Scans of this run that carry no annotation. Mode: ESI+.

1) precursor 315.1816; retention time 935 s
mz_array = [121.0997,173.0957,185.0942,187.1120,199.1084,199.1432,209.1329,211.1492,213.1303,225.1332,227.1421,239.1420,240.1469,241.1570,242.1612,255.1351,269.1907,270.1932,271.1614,279.1777,297.1878,300.0677];
intensity_array = [9,38,24,10,14,13,7,11,21,11,46,100,15,44,12,7,36,8,8,15,19,7];

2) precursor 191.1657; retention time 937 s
mz_array = [59.0873,67.0567,69.0691,77.0366,79.0527,81.0714,83.0843,91.0539,92.0631,93.0706,94.0757,95.0852,105.0661,107.0858,108.0870,109.1029,110.1031,121.1010,122.0982,133.1051,135.1163,147.1240];
intensity_array = [7,13,43,12,58,18,14,20,9,100,6,27,9,62,8,28,6,31,7,6,24,7];

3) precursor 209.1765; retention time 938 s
mz_array = [67.0550,69.0695,70.0735,79.0543,81.0693,83.0849,91.0526,93.0704,94.0727,95.0859,105.0700,107.0856,108.0879,109.1011,121.1006,123.0791,123.1162,135.1184,136.1205,149.1323,150.1391,191.1756];
intensity_array = [30,48,11,46,83,38,16,70,15,86,18,100,14,83,88,16,23,56,14,15,14,12];

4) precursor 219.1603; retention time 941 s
mz_array = [67.0552,69.0677,91.0548,93.0707,95.0846,97.0641,105.0694,107.0840,109.0987,111.0804,119.0847,121.0628,121.1000,123.0809,133.1001,135.0801,137.0955,147.1148,149.0951,163.1108,189.1277,204.1501];
intensity_array = [19,20,27,23,20,30,33,25,21,50,59,19,21,17,17,100,47,16,46,30,81,89];

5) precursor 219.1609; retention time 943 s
mz_array = [67.0542,81.0699,91.0544,93.0710,95.0842,97.0641,97.1016,105.0699,109.0994,111.0799,119.0855,121.0644,121.1004,123.0827,135.0800,137.0959,147.1163,149.0969,163.1099,189.1264,204.1501,205.1523];
intensity_array = [14,17,14,17,17,18,12,20,25,64,27,17,16,21,37,72,16,69,21,89,100,16];

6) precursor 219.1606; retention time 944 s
mz_array = [81.0684,91.0546,93.0695,95.0860,97.0643,97.1009,105.0691,107.0876,109.1004,111.0796,119.0857,121.0647,121.0998,123.0809,135.0804,137.0961,147.1178,149.0965,163.1114,189.1260,204.1501,205.1517];
intensity_array = [20,13,22,19,26,17,30,14,23,64,27,14,14,30,35,79,17,65,21,85,100,15];

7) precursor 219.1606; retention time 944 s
mz_array = [81.0692,91.0539,93.0694,95.0861,97.0634,97.0997,105.0702,109.1022,111.0796,119.0857,121.1007,123.0817,135.0795,137.0956,147.1169,149.0956,161.0963,163.1115,189.1268,190.1330,204.1503,205.1537];
intensity_array = [13,13,23,16,22,18,21,29,77,19,14,27,34,75,22,82,12,18,96,13,100,17];

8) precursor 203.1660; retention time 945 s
mz_array = [67.0538,69.0693,77.0369,79.0549,81.0692,83.0861,91.0544,93.0694,95.0849,97.1014,105.0703,106.0723,107.0852,109.1004,119.0848,121.1020,123.1170,133.0997,135.1174,145.1011,147.1154,149.1336];
intensity_array = [81,65,23,48,79,16,83,100,91,11,93,20,92,89,66,49,37,22,27,11,44,20];

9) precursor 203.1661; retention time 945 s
mz_array = [65.0368,67.0540,69.0694,77.0375,79.0531,81.0692,83.0841,91.0537,93.0697,95.0857,105.0706,107.0864,109.1005,119.0838,121.1013,123.1158,133.0991,135.1172,145.0997,147.1173,149.1299,160.1244];
intensity_array = [11,62,48,13,47,73,10,63,88,100,93,82,82,75,55,37,29,21,12,41,19,11];

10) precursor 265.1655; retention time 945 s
mz_array = [79.0548,81.0691,93.0694,95.0869,107.0855,109.1032,111.0810,119.0857,121.1010,123.0857,135.1158,137.0964,145.0991,147.1157,161.1304,163.1100,165.1262,177.1251,203.1728,204.1453,219.1732,221.1862];
intensity_array = [14,16,51,38,43,16,25,17,64,10,100,11,14,33,14,58,11,11,11,11,16,12];

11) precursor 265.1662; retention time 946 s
mz_array = [79.0530,93.0699,95.0838,96.0915,105.0690,107.0864,109.1002,111.0785,119.0864,121.1021,123.0798,123.1163,133.1010,135.1167,145.1009,147.1159,161.1315,163.1099,165.1296,177.1634,203.1760,219.1734];
intensity_array = [15,42,42,14,26,55,26,18,18,65,13,13,17,100,15,17,16,77,17,14,21,15];

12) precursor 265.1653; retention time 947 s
mz_array = [69.0695,81.0670,93.0704,95.0841,105.0678,107.0859,109.1010,111.0820,119.0841,121.1011,123.0789,135.1177,136.1196,145.1027,147.1203,163.1105,165.1238,177.1235,189.1301,203.1790,204.1435,219.1750];
intensity_array = [12,18,37,32,16,58,26,31,29,73,19,88,13,15,20,100,15,13,14,17,13,25];

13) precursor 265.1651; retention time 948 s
mz_array = [67.0536,79.0531,81.0694,93.0694,95.0841,107.0859,108.0877,109.1000,111.0794,119.0868,121.1012,123.0794,135.1149,137.0947,145.0984,147.1170,149.1285,159.1139,163.1103,177.1265,204.1505,219.1754];
intensity_array = [16,14,25,47,29,58,15,31,23,25,68,28,100,15,17,31,19,14,74,17,15,19];

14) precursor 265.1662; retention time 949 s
mz_array = [81.0692,91.0566,93.0701,95.0867,105.0684,107.0845,109.0984,111.0789,119.0860,121.1027,122.1004,123.0809,135.1154,136.1222,145.1027,147.1150,149.1328,163.1130,164.1170,173.1294,203.1755,219.1716];
intensity_array = [20,15,48,31,11,56,12,35,44,81,18,14,100,12,30,12,13,70,13,14,14,28];

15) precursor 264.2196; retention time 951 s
mz_array = [81.0677,93.0696,95.0828,97.0631,105.0666,107.0855,109.0993,111.0782,119.0842,121.1012,122.1028,123.1149,135.1200,137.0905,145.0996,147.1214,149.1311,163.1157,187.1398,189.1475,203.1754,219.1756];
intensity_array = [24,38,16,10,8,26,10,14,16,100,16,10,27,9,9,11,19,15,12,9,12,10];

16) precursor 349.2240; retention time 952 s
mz_array = [95.0833,135.1168,139.0707,145.1007,173.1346,181.0867,187.1487,188.1502,195.0916,205.1572,225.1588,226.1824,253.1888,271.2018,289.2142,290.2172,291.2247,299.1983,300.1965,317.2108,318.1940,331.2122];
intensity_array = [17,13,23,13,12,23,33,12,11,12,11,12,13,18,100,27,10,43,10,46,14,12];

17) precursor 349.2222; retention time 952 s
mz_array = [107.0887,109.0664,121.1004,127.0756,129.0556,135.1157,147.1151,159.1195,171.1145,181.0870,183.1180,187.1511,203.1782,225.1671,253.1943,271.2075,289.2138,290.2189,299.1987,317.2111,318.2117,331.2195];
intensity_array = [9,14,10,11,11,12,8,8,9,31,8,34,10,13,10,25,100,30,25,51,9,10];

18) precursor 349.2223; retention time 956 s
mz_array = [81.0729,95.0859,107.0848,109.0630,127.0755,129.0532,133.1010,139.0749,147.1139,161.1315,181.0871,187.1452,203.1762,225.1614,253.1960,271.2065,289.2144,290.2192,299.1992,317.2094,318.2150,331.2230];
intensity_array = [9,13,17,13,31,18,9,15,12,12,19,24,9,13,10,16,100,21,23,43,17,15];

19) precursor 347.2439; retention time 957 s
mz_array = [81.0691,93.0710,95.0832,107.0876,109.0645,127.0754,129.0600,135.1180,139.0728,147.1277,161.1316,173.1286,181.0876,187.1481,203.1872,211.1537,215.1470,225.1687,271.2045,289.2155,299.1970,317.2088];
intensity_array = [35,13,14,14,47,88,12,16,12,10,20,15,19,31,17,11,12,22,31,100,52,70];

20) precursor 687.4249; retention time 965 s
mz_array = [139.0813,157.0971,171.1159,205.1649,241.1577,257.1924,271.1972,289.2136,290.2119,299.1985,300.2043,305.1600,316.1914,317.2072,318.2107,335.2223,496.2062,558.4099,633.4385,651.4348,669.4182,670.5032];
intensity_array = [7,5,8,7,5,6,8,7,7,61,11,6,7,100,21,19,6,6,9,7,8,5];

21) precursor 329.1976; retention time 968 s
mz_array = [135.0792,173.0971,185.0922,197.1310,199.1096,201.1217,211.1530,213.1301,225.1240,226.1311,227.1397,239.1398,240.1444,241.1567,243.1671,265.1633,269.1880,270.1791,279.1704,280.1712,297.1783,298.2034];
intensity_array = [6,11,22,6,10,6,11,9,24,8,59,100,16,27,7,6,38,6,15,10,24,6];

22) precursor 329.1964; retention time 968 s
mz_array = [115.0733,173.0963,185.0942,199.1092,211.1348,212.1176,213.1252,214.1325,223.1098,225.1256,226.1298,227.1403,228.1447,237.1380,239.1445,240.1434,241.1575,255.1380,269.1881,270.1945,279.1724,297.1862];
intensity_array = [6,8,20,14,7,6,23,12,9,29,12,40,11,6,100,24,53,6,51,8,15,29];

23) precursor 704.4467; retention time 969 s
mz_array = [139.0810,189.1639,201.2017,205.1865,281.1952,289.2127,299.1985,300.1968,300.2546,315.2188,317.2092,318.2123,333.2215,335.2166,336.2230,415.3172,651.4230,652.4360,654.4556,669.4211,670.4330,671.4311];
intensity_array = [7,7,5,5,5,7,31,9,8,8,100,10,5,33,7,5,16,7,6,21,9,7];

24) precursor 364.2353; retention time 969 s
mz_array = [97.0993,129.0513,135.0786,161.0945,173.0965,174.0997,185.0999,187.1135,199.1105,225.1280,227.1445,239.1406,240.1384,241.1588,269.1880,270.1848,279.1778,297.1817,298.1861,315.2008,316.1945,329.2130];
intensity_array = [14,12,21,10,63,8,9,9,8,26,23,100,15,27,35,9,37,72,27,12,10,13];

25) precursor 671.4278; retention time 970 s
mz_array = [121.0964,139.0763,157.0841,159.1193,189.1621,205.1576,209.1253,227.1836,265.1974,271.2042,283.2012,299.2005,300.2083,301.2118,302.2360,317.2105,318.2190,319.2223,320.2246,335.2170,635.4200,653.4460];
intensity_array = [9,12,12,13,46,12,9,13,16,11,62,68,11,70,9,100,25,22,13,17,14,9];

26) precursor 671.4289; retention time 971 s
mz_array = [139.0761,159.1212,187.1538,189.1647,205.1593,243.1660,257.1910,265.1971,271.1947,282.1961,283.2043,284.2077,299.2025,300.1991,301.2133,302.2212,317.2100,318.2086,319.2220,335.2169,636.4327,653.4415];
intensity_array = [21,10,9,29,11,8,7,10,13,8,42,14,47,13,73,12,100,20,11,9,7,11];

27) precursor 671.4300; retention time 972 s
mz_array = [139.0735,159.1125,189.1621,190.1676,205.1537,209.1320,265.1902,271.2032,281.1918,283.2030,284.2063,289.2150,299.1992,300.2019,301.2147,302.2230,317.2068,318.2129,319.2205,335.2234,635.4167,653.4247];
intensity_array = [27,12,23,7,15,10,12,6,7,57,11,6,50,16,64,13,100,17,20,11,7,8];

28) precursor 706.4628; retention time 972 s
mz_array = [189.1627,205.1601,209.1346,213.1213,265.1959,281.1752,283.2029,299.2031,300.2108,301.2093,302.2163,317.2102,318.2114,319.2269,335.2221,336.2213,353.2472,635.4127,636.4423,653.4276,653.6224,654.4490];
intensity_array = [30,5,7,7,7,5,46,27,15,33,8,100,27,22,30,12,7,10,6,20,6,10];

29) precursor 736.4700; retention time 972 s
mz_array = [223.1501,235.1680,271.1969,281.1901,282.1852,299.1982,300.2031,305.1651,308.3037,317.2084,318.2081,321.1671,331.2342,335.2211,336.2191,349.2358,350.2486,351.2211,385.2693,395.8563,518.3525,651.4109];
intensity_array = [7,7,7,15,10,64,19,8,7,100,31,24,9,16,7,43,13,7,7,8,6,7];

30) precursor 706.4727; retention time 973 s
mz_array = [139.0785,157.0885,189.1624,193.1337,205.1551,223.1530,265.1951,283.2053,299.1993,300.2010,301.2214,302.2169,317.2102,318.2122,319.2306,335.2207,336.2129,635.4587,636.4359,653.4367,653.5026,654.4571];
intensity_array = [8,11,29,8,16,9,17,37,33,10,34,26,100,29,18,36,12,11,13,36,13,10];

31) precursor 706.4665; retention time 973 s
mz_array = [139.0755,167.0901,185.1328,189.1648,209.1301,253.1901,265.1872,265.2223,281.1921,283.2087,299.1993,301.2126,301.2746,302.2151,317.2079,318.2124,319.2234,335.2238,635.4382,653.4382,654.4266,671.4554];
intensity_array = [14,8,7,15,14,9,11,8,12,21,33,31,7,16,100,29,33,18,9,25,10,8];

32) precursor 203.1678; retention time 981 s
mz_array = [65.0404,67.0550,69.0699,77.0390,79.0536,81.0701,83.0836,91.0545,93.0697,95.0851,97.1043,105.0712,107.0842,109.1009,119.0849,121.1015,123.1170,133.1003,135.1169,145.0976,147.1178,149.1316];
intensity_array = [3,32,11,7,23,47,6,12,32,100,4,11,20,62,7,13,11,6,11,3,7,7];

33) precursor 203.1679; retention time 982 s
mz_array = [65.0380,67.0540,69.0711,77.0394,79.0542,81.0685,91.0538,93.0702,95.0861,97.1026,105.0695,107.0854,109.1004,119.0844,121.1010,123.1187,133.1012,135.1180,143.0877,145.0992,147.1182,149.1325];
intensity_array = [5,35,7,5,22,48,18,33,100,4,21,18,50,15,11,20,6,14,4,7,10,11];

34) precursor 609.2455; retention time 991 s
mz_array = [199.1455,219.1726,221.1913,223.1517,225.1328,249.1331,287.1981,289.1530,299.1990,308.1799,317.2137,321.1861,325.1475,437.2007,533.2949,607.3714];
intensity_array = [47,47,54,49,47,55,66,47,70,52,100,69,54,50,46,49];

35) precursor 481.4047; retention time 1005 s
mz_array = [81.0709,109.0996,123.1156,124.1195,135.1143,147.1149,149.1330,201.1573,205.1950,206.2000,217.1518,219.1723,223.2062,224.2088,229.1412,465.3800];
intensity_array = [4,8,31,5,9,3,22,4,100,18,5,3,11,3,3,4];

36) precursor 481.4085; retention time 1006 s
mz_array = [109.1009,123.1179,124.1180,135.1166,149.1298,205.1951,206.1988,223.2061];
intensity_array = [4,24,4,6,18,100,19,13];

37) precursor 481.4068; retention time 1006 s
mz_array = [109.1018,123.1164,135.1161,149.1320,205.1942,206.1982,223.2039];
intensity_array = [6,23,8,18,100,17,8];

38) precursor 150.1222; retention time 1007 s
mz_array = [65.0409,67.0578,69.0711,77.0388,78.0400,79.0560,80.0563,81.0695,91.0543,92.0618,93.0719,94.0718,95.0844,105.0435,105.0696,107.0862,119.0598,119.0860,121.1005];
intensity_array = [5,6,10,60,8,54,8,62,73,6,100,17,19,8,22,46,6,14,19];

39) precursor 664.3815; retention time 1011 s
mz_array = [113.0687,122.1264,125.0595,139.0743,161.1385,187.1440,205.1532,206.1750,239.1868,243.1644,271.1975,299.1993,300.2043,317.2077,318.2124,318.2859,331.2285,335.2227,336.2154,349.2370,548.9207,664.3823];
intensity_array = [5,5,5,29,8,8,7,5,6,11,7,38,7,100,18,8,8,29,14,14,5,31];

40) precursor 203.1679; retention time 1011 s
mz_array = [67.0538,69.0705,77.0376,79.0537,81.0693,83.0889,91.0540,93.0697,94.0774,95.0857,97.1027,105.0688,107.0851,109.1002,119.0850,121.0995,123.1178,133.1040,135.1172,147.1174,149.1323,163.1486];
intensity_array = [31,25,10,39,89,5,20,100,5,70,10,18,62,29,15,30,75,7,65,10,25,5];

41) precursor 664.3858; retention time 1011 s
mz_array = [129.0480,139.0758,203.1799,205.1572,263.1313,271.2007,281.1829,289.2084,299.2001,300.2073,301.2352,317.2114,318.2109,319.0831,331.2406,332.2264,333.1992,335.2227,336.2263,349.2479,470.4377,615.3859];
intensity_array = [7,12,8,14,8,8,15,5,49,14,7,100,36,6,6,7,5,37,11,19,5,6];

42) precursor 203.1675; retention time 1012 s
mz_array = [67.0558,69.0699,77.0378,79.0536,81.0697,83.0825,91.0529,93.0705,95.0865,97.1015,105.0700,106.0741,107.0854,109.1008,119.0844,121.1002,123.1162,133.0992,135.1153,147.1144,148.1220,149.1307];
intensity_array = [25,17,10,48,100,12,20,78,70,8,22,5,72,45,8,30,87,5,71,12,5,30];

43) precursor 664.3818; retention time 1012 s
mz_array = [139.0777,157.1012,187.1449,203.1424,205.0762,205.1500,243.1720,253.1861,271.2036,281.1937,289.2148,299.1941,300.2033,315.1913,317.2119,318.2153,331.2245,332.2208,335.2235,336.2293,349.2341,350.2586];
intensity_array = [13,7,6,7,6,11,7,11,9,7,8,48,13,9,100,31,8,6,47,9,14,10];

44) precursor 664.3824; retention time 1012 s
mz_array = [139.0723,171.1168,187.1532,205.1557,245.1199,259.1968,271.1995,272.2082,282.2044,299.1988,300.2625,301.2123,317.2080,318.2124,319.2123,329.0719,331.2312,335.2296,335.3035,336.2227,336.2842,349.2321];
intensity_array = [15,7,7,9,9,6,6,7,9,29,7,7,100,23,7,8,6,23,8,6,7,13];

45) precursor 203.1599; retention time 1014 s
mz_array = [67.0545,69.0701,77.0371,79.0536,81.0699,82.0758,83.0831,91.0542,93.0698,95.0859,105.0694,107.0864,109.1011,117.0706,119.0849,121.1002,123.1159,133.0986,135.1170,145.1041,147.1165,149.1352];
intensity_array = [36,14,5,36,100,5,7,18,67,72,26,55,51,7,13,44,69,10,32,5,11,15];

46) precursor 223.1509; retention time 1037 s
mz_array = [69.0692,79.0526,81.0699,93.0692,95.0845,97.0649,105.0689,107.0853,109.0628,109.1004,111.0804,112.0841,119.0863,121.1008,123.0801,124.0845,137.0964,138.1003,147.1164,149.1330,165.1264,221.1883];
intensity_array = [7,3,7,6,13,19,5,5,4,9,100,17,6,6,28,6,18,3,4,8,4,12];

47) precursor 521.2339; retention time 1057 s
mz_array = [107.0861,109.1021,115.0440,133.1018,161.1353,189.0866,191.1364,201.1629,203.1743,217.1533,219.1725,223.1756,231.1305,235.1222,235.1737,237.1775,249.1448,253.1778,259.1888,301.0702,302.0718,303.0712];
intensity_array = [7,7,6,7,7,7,7,15,7,13,15,13,7,10,18,9,11,9,8,100,18,10];

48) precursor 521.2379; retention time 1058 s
mz_array = [121.1039,177.0872,177.1317,189.1612,203.1849,207.1743,209.1541,217.1560,219.1785,221.1517,223.1727,231.1467,233.1463,235.1733,236.1649,237.1791,237.2643,249.1485,301.0690,302.0720,303.1035,503.2576];
intensity_array = [5,5,5,7,9,5,6,11,18,5,5,7,7,5,5,6,4,5,100,11,5,4];

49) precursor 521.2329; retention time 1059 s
mz_array = [130.1429,134.1042,159.1152,161.1301,189.1656,203.1764,215.1606,217.1549,219.1771,223.1680,233.1557,235.1692,237.1809,249.1512,253.1825,299.1908,301.0688,302.0812,302.1422,303.0718,467.3782,485.3141];
intensity_array = [5,5,5,10,6,6,5,9,13,5,7,14,7,8,5,5,100,9,6,7,5,5];

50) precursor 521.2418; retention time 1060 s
mz_array = [133.1015,137.1024,175.1395,202.1588,203.1388,204.1843,205.1183,217.1549,219.1707,220.1784,229.1210,233.1487,237.1756,249.1587,251.1725,253.1732,282.1824,301.0694,302.0759,303.0701,485.3002,504.2896];
intensity_array = [5,4,4,4,8,4,4,6,11,8,4,12,7,6,8,5,4,100,11,4,4,5];

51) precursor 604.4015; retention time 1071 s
mz_array = [157.1130,175.1562,203.1814,207.1421,217.1590,218.1645,219.1718,235.1706,237.1807,253.1783,255.1575,267.1579,271.1606,281.1913,297.1761,299.1978,300.2006,317.2049,318.2039,331.1924,349.2026,417.2795];
intensity_array = [9,7,8,8,83,17,23,12,9,6,6,8,7,33,18,100,17,26,7,11,9,9];

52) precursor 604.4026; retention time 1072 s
mz_array = [95.0829,157.1064,165.9445,175.1447,201.1618,203.1786,205.1511,217.1579,218.1681,219.1720,235.1718,281.1902,299.1986,300.2110,313.1848,314.1749,317.2125,318.2126,331.1912,333.1956,335.2192,349.2189];
intensity_array = [6,8,6,6,8,7,6,100,15,8,6,16,42,9,9,6,24,6,8,9,7,6];

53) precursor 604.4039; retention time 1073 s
mz_array = [95.0867,119.0850,139.0732,157.0967,199.1404,201.1654,203.1783,217.1576,218.1611,219.1765,223.1507,253.1744,281.1939,297.1794,299.2020,300.2030,313.1851,315.1876,315.2213,317.2223,333.2306,349.1882];
intensity_array = [6,6,6,17,6,6,8,100,29,11,6,5,13,7,46,12,15,13,8,24,6,8];

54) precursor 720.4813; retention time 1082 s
mz_array = [139.0746,189.1650,205.1491,209.1417,281.1913,283.2076,284.2145,299.1986,300.2401,301.2034,317.2091,318.2166,319.2250,331.2328,331.2832,335.2215,336.2207,349.2379,667.4539,668.4437,669.4498,702.4493];
intensity_array = [11,12,10,7,9,21,7,43,8,24,100,20,12,7,7,13,8,22,14,8,7,7];

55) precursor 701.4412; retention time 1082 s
mz_array = [139.0767,191.1001,205.1601,243.1726,271.2059,281.1850,289.2142,299.1981,300.2050,317.2069,318.2088,319.2124,331.2350,335.2299,349.2336,350.2839,365.1848,413.2391,633.4352,667.3835];
intensity_array = [7,5,14,6,11,6,7,61,12,100,24,8,9,8,5,6,6,5,5,6];

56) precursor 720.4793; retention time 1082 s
mz_array = [139.0717,159.1151,189.1637,203.1685,265.1992,283.2023,284.2092,299.1990,300.2072,301.2147,302.2134,317.2086,318.2125,319.2295,320.2277,331.2255,335.2246,349.2405,667.4424,668.4684,669.4376,670.4250];
intensity_array = [13,8,23,7,10,29,9,49,11,30,10,100,35,24,7,9,18,33,24,8,10,7];

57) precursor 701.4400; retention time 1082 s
mz_array = [135.1090,139.0730,161.1322,205.1637,215.1453,223.1431,227.1382,253.2470,261.1386,271.2031,289.2169,299.1999,300.2014,301.2237,317.2103,318.2125,331.2348,335.2244,336.2466,349.2395,434.2527,452.5415];
intensity_array = [5,6,8,6,5,5,6,4,4,16,9,61,14,6,100,27,4,14,5,10,4,4];

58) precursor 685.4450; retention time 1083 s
mz_array = [139.0729,187.1464,189.1658,205.1552,209.1336,227.1497,263.1943,265.1939,271.2007,281.1942,283.2044,284.2007,299.1999,300.2058,301.2167,302.2090,317.2088,318.2165,319.2266,319.2593,331.2283,349.2390];
intensity_array = [12,13,21,18,9,8,7,8,13,7,38,7,47,18,47,8,100,18,8,15,12,10];

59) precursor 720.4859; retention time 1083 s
mz_array = [139.0759,189.1582,206.1509,243.2070,265.1953,271.2094,281.1868,283.2000,299.2006,300.2003,301.2146,317.2085,318.2152,319.2252,331.2238,335.2189,349.2376,350.2465,505.4182,653.4250,667.4572,668.4534];
intensity_array = [6,14,6,5,6,6,11,18,34,15,24,100,34,13,9,15,22,5,5,6,13,7];

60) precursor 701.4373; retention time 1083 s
mz_array = [139.0752,145.1011,187.1502,205.1609,205.1953,227.1387,232.1344,271.2001,271.2361,282.1828,289.2064,299.1970,300.1965,317.2115,318.2099,331.2279,335.2154,336.2137,336.2686,349.2437,350.2385,634.3591];
intensity_array = [4,4,7,10,6,5,5,7,6,4,5,70,11,100,23,4,16,4,6,7,6,6];

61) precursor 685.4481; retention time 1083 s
mz_array = [139.0782,175.1072,189.1626,205.1557,206.1523,209.1329,225.1514,243.1723,265.1993,275.1963,281.1891,283.2017,284.2060,299.2021,300.2117,301.2177,302.2230,317.2098,318.2131,319.2336,331.2179,349.2228];
intensity_array = [8,10,18,10,8,14,10,8,7,7,12,26,11,53,17,40,22,100,25,11,20,17];

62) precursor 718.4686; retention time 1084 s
mz_array = [187.1460,189.1628,205.1568,271.2092,281.1871,283.2092,299.1980,300.2136,301.2193,317.2096,318.2083,319.2267,331.2241,335.2173,349.2342,349.2839,350.2385,367.2358,667.4551,669.4346,669.5054,701.4573];
intensity_array = [10,15,13,7,11,11,47,7,10,100,13,8,11,16,20,9,8,7,10,12,9,12];

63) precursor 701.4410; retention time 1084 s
mz_array = [203.1537,205.1582,211.0937,271.1931,281.1954,289.2111,299.2008,300.2014,303.2007,317.2110,318.2140,319.2291,331.2174,331.2599,332.2250,333.1886,335.2067,335.2443,336.2308,349.2300,349.2793,651.4238];
intensity_array = [5,10,6,11,10,13,54,11,5,100,25,7,8,5,6,7,15,12,6,10,9,5];

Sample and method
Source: Eremophila spectabilis
Instrument: micrOTOF-Q II
Material: leaf extract
Phylogenetic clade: h12
Setting: eremean
Project: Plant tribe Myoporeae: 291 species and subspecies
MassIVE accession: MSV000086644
